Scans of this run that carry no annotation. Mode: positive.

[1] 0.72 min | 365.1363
above 50% of base peak: 365.141
10-50%: 311.161
below 10%: 105.074 115.080 151.149 166.948 178.982 181.051 181.081 195.048 214.987 233.125 258.056 291.061 303.055 329.169 329.194 337.206

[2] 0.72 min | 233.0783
above 50% of base peak: 233.080
10-50%: 84.959 86.098 144.960 145.014 162.964
below 10%: 77.036 80.061 113.098 113.966 125.062 125.989 143.024 148.047 152.985 180.982 208.977 214.079

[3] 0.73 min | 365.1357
above 50% of base peak: 365.135
10-50%: 86.095 260.016
below 10%: 105.032 123.076 156.981 159.929 165.060 240.076 244.811 249.982 297.137 301.032 317.322 321.080 329.141 340.905 348.106

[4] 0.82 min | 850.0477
above 50% of base peak: 807.997
10-50%: 212.914 245.933 299.923 319.940 339.929 431.955 675.982 809.005 850.058
below 10%: 161.034 227.928 234.960 256.977 306.880 452.940 527.969 655.452

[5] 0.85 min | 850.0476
above 50% of base peak: 808.002
10-50%: 228.907 245.935 809.010 850.052
below 10%: 175.989 186.897 212.912 225.926 227.925 247.931 250.913 422.101 454.996 543.958 548.806 655.953 675.980

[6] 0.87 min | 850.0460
above 50% of base peak: 807.998
10-50%: 227.924 245.935 246.920 431.952 451.958 675.980 809.008 850.042
below 10%: 167.945 226.918 229.921 233.081 243.945 299.927 343.061 439.997 655.974

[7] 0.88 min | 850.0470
above 50% of base peak: 808.000
10-50%: 809.006 850.054
below 10%: 173.997 227.925 228.913 245.934 257.953 291.107 297.931 359.956 471.968 499.982 583.958 652.386 675.978 810.000 811.003

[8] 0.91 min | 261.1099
above 50% of base peak: 246.132
10-50%: 86.095 87.030 103.065 117.960 118.965 128.103 131.058 164.127 182.116 190.069 191.027 192.944 200.125 227.090 228.116 243.129 261.108

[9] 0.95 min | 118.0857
above 50% of base peak: 118.086
10-50%: 91.055 103.052
below 10%: 75.973 76.036 77.036 90.946 100.932 103.012

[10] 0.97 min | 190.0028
above 50% of base peak: 84.959
10-50%: 87.096 98.974 102.972 105.034 115.965 127.109 131.952 133.017 145.018 155.107 165.007 173.111
below 10%: 89.061 125.988 130.067 133.967 144.948

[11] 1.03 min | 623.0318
above 50% of base peak: 212.918 227.923 247.932 331.957 393.971 413.980 558.017 623.038
10-50%: 162.966 225.932 228.916 245.934 246.919 269.942 329.970 337.107 455.984 475.996

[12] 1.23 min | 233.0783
above 50% of base peak: 233.078
10-50%: 84.959 102.972 105.034 125.984 143.998 146.005 163.025 175.182 179.005 181.033 190.959 192.997
below 10%: 140.998 155.103 166.987 207.055 216.145

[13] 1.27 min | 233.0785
above 50% of base peak: 233.076
10-50%: 84.958 105.034 125.988 132.106 163.031 181.039 193.007 215.142
below 10%: 98.059 100.991 113.967 115.980 129.946 165.006 181.101 205.040 223.046

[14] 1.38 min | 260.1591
above 50% of base peak: 242.149 243.133
10-50%: 82.979 83.060 86.096 113.029 132.102 136.950 141.952 145.074 156.979 164.088 186.991 196.059 196.127 197.127 200.005 225.123

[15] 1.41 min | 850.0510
above 50% of base peak: 808.001
10-50%: 245.938 808.999
below 10%: 149.947 212.913 215.973 227.923 246.918 248.917 273.912 471.963 563.976 615.964 657.248 675.981 790.321 810.004 850.046

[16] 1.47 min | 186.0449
above 50% of base peak: 84.959
10-50%: 85.026 123.951 141.958 162.005
below 10%: 85.966 97.969 99.081 100.951 118.969 126.968 127.975 140.069 143.998 159.970 161.973 163.037 163.967

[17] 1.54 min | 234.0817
above 50% of base peak: 84.960 105.033 187.145
10-50%: 86.964 116.995 126.995 128.960 132.103 159.106 163.074 169.137 174.991 179.022 183.000 193.002 211.010 215.133 218.971

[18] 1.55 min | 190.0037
above 50% of base peak: 84.959
10-50%: 80.993 102.968 125.987 129.002 130.981 135.034 143.004 143.920 155.107 162.973 163.030 173.066 181.040
below 10%: 132.103 139.033 139.058 145.019

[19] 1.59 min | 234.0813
above 50% of base peak: 84.959 94.066 105.031 116.949 128.984 132.098 138.975 187.035 187.140 189.038 193.003 205.034
10-50%: 100.990 128.060 141.954 143.002 180.017 197.013

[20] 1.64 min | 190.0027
above 50% of base peak: 84.959
10-50%: 86.996 88.953 102.972 113.966 119.959 125.988 127.091 132.106 134.938 144.002 144.133 145.010 148.976 151.034 161.011 172.137
below 10%: 163.024

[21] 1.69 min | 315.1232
above 50% of base peak: 149.060
10-50%: 105.033 150.063
below 10%: 77.038 86.096 95.050 107.038 149.138 157.081 161.992 175.028 196.964 203.007 231.911 260.928 263.078 274.894 313.204

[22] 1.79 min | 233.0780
above 50% of base peak: 84.959 233.075
10-50%: 105.032 125.989 143.994 146.999 162.008 163.028 181.037
below 10%: 97.064 100.965 137.023 145.929 148.925 162.969 167.007 195.996 206.996

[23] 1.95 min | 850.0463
above 50% of base peak: 807.999
10-50%: 227.928 675.982 809.002
below 10%: 175.985 210.914 225.938 232.916 243.942 246.917 299.927 319.939 471.964 543.961 563.963 598.965 660.880 676.984

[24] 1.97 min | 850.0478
above 50% of base peak: 808.004
10-50%: 675.981 808.999
below 10%: 152.997 167.937 227.925 233.082 243.938 245.934 246.924 299.932 305.044 543.956 567.502 655.976 676.997 695.966 850.054

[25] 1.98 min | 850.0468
above 50% of base peak: 808.000
10-50%: 675.978 808.998
below 10%: 175.987 185.950 225.930 232.925 233.080 241.941 244.922 281.029 315.945 543.961 563.960 633.056 676.029 693.985 850.039

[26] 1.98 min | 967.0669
above 50% of base peak: 922.008
10-50%: 208.008 235.972 250.908 269.082 441.523 923.006
below 10%: 200.957 209.041 235.947 247.931 299.926 300.922 432.936 514.066 677.972 732.769 782.401

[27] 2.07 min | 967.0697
above 50% of base peak: 922.014
10-50%: 80.949 177.911 203.967 229.917 240.012 247.925 250.900 256.964 430.350 438.453 519.508 522.976 766.997 789.998 791.032 847.435 923.015

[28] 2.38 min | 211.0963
above 50% of base peak: 105.034 149.059
10-50%: 85.956 86.098 104.954 106.036 128.964 136.990 144.096 146.096 151.044 153.028 162.006 178.062 179.903 193.119
below 10%: 145.017 185.015

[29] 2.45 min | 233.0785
above 50% of base peak: 233.080
10-50%: 84.960 86.097 95.047 105.034 143.999 162.965 193.000
below 10%: 100.968 125.985 149.978 163.030 165.013 168.065 179.002 181.132 183.015 200.026

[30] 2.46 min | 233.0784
above 50% of base peak: 233.080
10-50%: 86.094 125.984 145.016
below 10%: 84.956 85.105 87.098 87.991 117.937 121.051 137.097 143.015 170.048 174.994 181.046 201.108 205.041 223.909

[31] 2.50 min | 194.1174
above 50% of base peak: 194.119
10-50%: 107.047 135.044
below 10%: 84.959 107.072 120.080 122.032 129.961 134.984 136.041 148.986 149.130 174.993 176.068 181.013 191.064

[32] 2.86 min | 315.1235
above 50% of base peak: 120.080 149.060
10-50%: 105.032 150.063
below 10%: 77.042 93.071 95.049 109.064 115.058 121.085 132.082 154.096 159.094 166.088 167.158 189.067 201.123 313.216

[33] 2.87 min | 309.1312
above 50% of base peak: 309.133
10-50%: 91.055 94.067 95.052 103.038 121.100 124.082 135.082 172.139 176.035 183.040 196.089 251.173 290.142 291.220 293.113 307.170 307.202

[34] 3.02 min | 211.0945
above 50% of base peak: 105.034 149.062 211.095
10-50%: 81.031 133.064 167.072 193.119
below 10%: 126.066 135.118 145.018 153.124 171.109 177.003 180.077 183.009 185.018 193.063 208.960

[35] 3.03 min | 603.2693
above 50% of base peak: 245.069 415.165
10-50%: 153.021 209.049 227.060 263.080 416.168
below 10%: 165.023 171.032 181.050 189.041 191.038 228.062 231.049 246.072 264.082 265.089 433.174

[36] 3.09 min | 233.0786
above 50% of base peak: 233.079
10-50%: 77.038 95.071 105.034 122.973 143.028 147.120 151.105 154.067 162.091 163.079 173.118 178.093 191.044 207.055 209.065 215.021 216.147

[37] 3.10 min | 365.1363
above 50% of base peak: 365.139
10-50%: 251.124 265.145
below 10%: 108.071 128.062 132.085 167.102 173.078 207.101 221.157 232.101 279.103 291.154 309.164 345.220 349.189 350.210 363.178

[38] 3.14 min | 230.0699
above 50% of base peak: 105.033
10-50%: 77.038 106.036 149.060 150.063 160.991 163.028 179.000 197.012 207.054 215.022 225.066 230.070
below 10%: 100.990 117.001 145.018 147.980 181.039

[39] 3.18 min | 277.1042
above 50% of base peak: 277.106
below 10%: 80.964 105.030 106.065 119.087 128.058 165.140 176.134 178.094 192.108 200.097 213.090 218.161 229.082 234.148 235.198 257.069 260.161

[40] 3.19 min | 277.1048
above 50% of base peak: 277.106
10-50%: 95.050 143.109 149.062 156.013 192.096
below 10%: 91.051 109.031 109.100 178.971 179.001 201.110 226.119 232.032 242.075 249.121 265.034 270.708

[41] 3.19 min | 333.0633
above 50% of base peak: 149.059 333.066
10-50%: 105.035
below 10%: 86.100 105.014 122.894 150.064 156.079 173.105 176.071 177.141 179.005 208.084 241.071 251.128 260.166 292.159 317.174

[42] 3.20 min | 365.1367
above 50% of base peak: 365.136
10-50%: 95.083 152.108 155.086 249.169 363.213
below 10%: 85.056 86.097 139.107 147.067 173.118 194.048 206.019 211.097 220.107 283.029 287.298 354.671

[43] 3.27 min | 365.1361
above 50% of base peak: 365.137
10-50%: 363.174
below 10%: 93.071 134.917 143.106 155.088 161.047 197.010 217.154 218.046 225.110 249.106 254.317 257.318 282.081 331.192 353.118 357.247

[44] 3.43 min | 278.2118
above 50% of base peak: 278.213
10-50%: 93.071 97.064 105.032 118.980 119.059 119.087 149.059 157.052 171.067 177.022 188.143 190.094 190.160 206.112 232.210 260.200 268.164

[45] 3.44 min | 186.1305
above 50% of base peak: 163.116 181.128
10-50%: 79.025 84.961 95.087 117.990 125.056 125.095 125.985 127.094 145.090 145.104 161.947 164.118 168.977 177.023 183.017
below 10%: 121.063

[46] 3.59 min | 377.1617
above 50% of base peak: 258.102
10-50%: 160.991 179.002
below 10%: 105.034 117.000 149.061 177.068 191.059 197.013 197.083 206.088 209.066 215.022 259.104 260.105 277.076 295.086 313.096

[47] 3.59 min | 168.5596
above 50% of base peak: 105.032
10-50%: 112.993 115.009 149.012 157.051 166.057
below 10%: 95.051 109.033 111.042 116.010 126.063 131.002 140.110 144.899 145.018 151.027 165.013 167.015

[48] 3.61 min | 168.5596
above 50% of base peak: 105.034
10-50%: 112.989 133.016 166.061
below 10%: 77.039 81.065 86.973 93.006 106.034 123.073 123.115 126.047 129.020 131.000 140.105 157.020 157.051 160.993

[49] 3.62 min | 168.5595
above 50% of base peak: 105.033
10-50%: 84.959 126.045 150.096 151.026 157.050 160.984 161.980
below 10%: 110.059 110.972 112.989 116.005 123.077 129.024 133.020 151.114 155.036 167.024

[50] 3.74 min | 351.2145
above 50% of base peak: 351.210
10-50%: 151.076 270.088 349.201
below 10%: 109.064 119.103 120.992 128.062 183.069 205.167 258.167 268.089 271.975 277.091 279.096 293.206 326.159 331.202

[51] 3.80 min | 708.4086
above 50% of base peak: 708.409
10-50%: 146.059
below 10%: 112.086 118.063 120.076 141.065 147.062 198.184 214.107 238.116 259.107 279.130 321.157 365.135 421.187 466.207 705.404 706.393

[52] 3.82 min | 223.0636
above 50% of base peak: 191.002 209.011 223.062
10-50%: 105.032 116.953 117.055 123.008 143.087 147.013 148.093 162.971 180.105 192.008 196.973 198.989 207.030 207.153 210.008

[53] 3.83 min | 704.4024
above 50% of base peak: 704.401
10-50%: 84.080 129.100 146.059 290.146 310.178
below 10%: 101.106 118.064 120.082 155.083 198.184 222.185 228.105 245.131 273.123 321.157 449.181 702.398

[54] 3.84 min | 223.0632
above 50% of base peak: 191.001 207.034 223.064
10-50%: 82.062 96.052 107.086 129.071 152.061 153.003 167.127 178.961 179.170 181.087 197.013 197.112 201.127 209.012 210.016

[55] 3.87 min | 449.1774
above 50% of base peak: 449.178
10-50%: 227.129 241.143 259.156 429.251
below 10%: 81.073 97.104 106.073 107.087 121.100 125.095 130.012 189.114 245.143 276.162 288.243 351.212 430.244

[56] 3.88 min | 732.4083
above 50% of base peak: 732.410
below 10%: 112.085 115.087 118.064 119.070 136.076 146.061 214.105 222.184 259.113 285.131 304.129 305.112 321.155 407.165 421.191 438.212 466.216

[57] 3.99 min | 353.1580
above 50% of base peak: 353.159
below 10%: 97.057 105.033 109.102 128.988 129.067 133.102 134.103 143.086 149.060 159.111 169.098 241.190 245.162 251.111 337.199 351.179 351.221

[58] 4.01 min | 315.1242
above 50% of base peak: 149.060
10-50%: 105.033 150.062
below 10%: 84.957 107.039 115.056 142.067 143.051 151.108 179.087 182.067 188.015 220.133 232.163 238.109 254.111 277.223 315.124

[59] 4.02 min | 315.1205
above 50% of base peak: 149.060
10-50%: 105.034 315.120
below 10%: 112.006 117.064 150.063 163.072 167.083 178.076 191.002 206.088 207.084 218.094 225.086 232.113 240.059 268.194 281.121

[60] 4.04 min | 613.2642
above 50% of base peak: 613.263
10-50%: 349.189 610.249
below 10%: 105.067 107.084 146.060 208.135 217.126 236.109 261.201 303.130 373.197 450.195 451.205 482.099 610.386 611.290 611.339

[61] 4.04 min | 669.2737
above 50% of base peak: 669.269
10-50%: 105.070 118.073 154.079 155.083 169.099 173.094 227.151 365.153 409.164 429.204 549.234 609.249 629.235 650.368 667.398
below 10%: 361.117 667.504

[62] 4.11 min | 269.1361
above 50% of base peak: 269.138
10-50%: 82.980 105.032 107.072 108.094 119.083 123.120 147.055 158.009 163.043 181.052 197.106 205.009 219.038 219.141 222.176 235.175 240.038

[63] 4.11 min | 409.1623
above 50% of base peak: 409.164
10-50%: 113.060
below 10%: 121.100 130.123 135.113 145.098 163.074 195.172 236.194 284.196 289.180 303.149 335.661 368.123 381.315 390.259 391.980 407.240

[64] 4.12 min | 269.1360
above 50% of base peak: 269.137
10-50%: 81.068 95.012 121.060 149.059 162.129 166.976 171.031 179.140 245.068 267.127
below 10%: 76.927 79.053 95.084 105.031 207.983 209.015 215.151

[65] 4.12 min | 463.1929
above 50% of base peak: 463.195
below 10%: 81.071 100.078 116.108 125.097 199.139 243.085 254.153 255.150 276.198 288.069 347.113 367.171 374.156 378.143 425.300 443.137 461.288

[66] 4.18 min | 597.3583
above 50% of base peak: 597.362
10-50%: 351.151 351.227 595.321
below 10%: 101.059 111.079 123.084 159.091 205.097 217.152 297.183 333.217 350.203 355.191 371.076 447.166 574.282 577.380

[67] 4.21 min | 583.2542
above 50% of base peak: 337.104
10-50%: 146.061 203.079 269.144 335.212 338.102 581.314
below 10%: 182.080 198.149 225.105 227.124 261.108 267.109 327.134 337.048 343.200 527.234 581.362

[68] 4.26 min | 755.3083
above 50% of base peak: 755.310
10-50%: 119.084 170.112 179.083 181.080 209.135 224.146 242.105 489.018 635.277 695.286
below 10%: 169.101 201.129 235.140 247.108 253.160 299.144 448.116

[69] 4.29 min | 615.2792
above 50% of base peak: 615.284
10-50%: 99.086 243.941 355.209 612.270 613.287
below 10%: 95.086 97.065 125.059 125.094 413.226 452.101 453.218 499.213 563.762 573.025 581.348 599.349

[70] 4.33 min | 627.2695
above 50% of base peak: 627.269
10-50%: 125.098 209.049 213.045 227.059 227.127 245.071 625.312 625.352
below 10%: 153.024 157.082 249.066 263.081 313.246 457.163 458.173 555.259 625.246

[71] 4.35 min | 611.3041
above 50% of base peak: 611.306
10-50%: 211.095
below 10%: 93.069 125.095 133.105 179.112 209.047 227.124 245.074 258.134 301.163 313.176 335.163 419.284 423.204 451.163 608.344 609.328

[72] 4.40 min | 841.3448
above 50% of base peak: 841.349
10-50%: 131.083 279.170 661.281
below 10%: 120.079 143.085 178.079 179.086 181.105 192.099 248.126 386.211 399.219 400.222 541.245 601.262 781.336 792.218

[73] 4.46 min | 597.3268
above 50% of base peak: 597.326
10-50%: 414.238 595.343
below 10%: 121.026 133.104 134.023 167.113 227.036 227.138 286.131 291.167 293.210 336.178 407.055 502.351 549.262 550.127 554.317

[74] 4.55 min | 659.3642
above 50% of base peak: 227.130 397.225 415.229 623.347
10-50%: 83.084 97.102 125.092 171.098 181.121 191.106 228.132 229.076 337.107 398.234 416.234 453.246 471.257 605.327

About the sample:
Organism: Homo sapiens
MS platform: maXis
Treatment: antibiotic use within <6 months
Material: stool
Extract: 90% EtOH
Clinical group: born by C-section
Study: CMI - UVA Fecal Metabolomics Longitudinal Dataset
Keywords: CMI, GNPS, Fecal, Metabolomics
Accession: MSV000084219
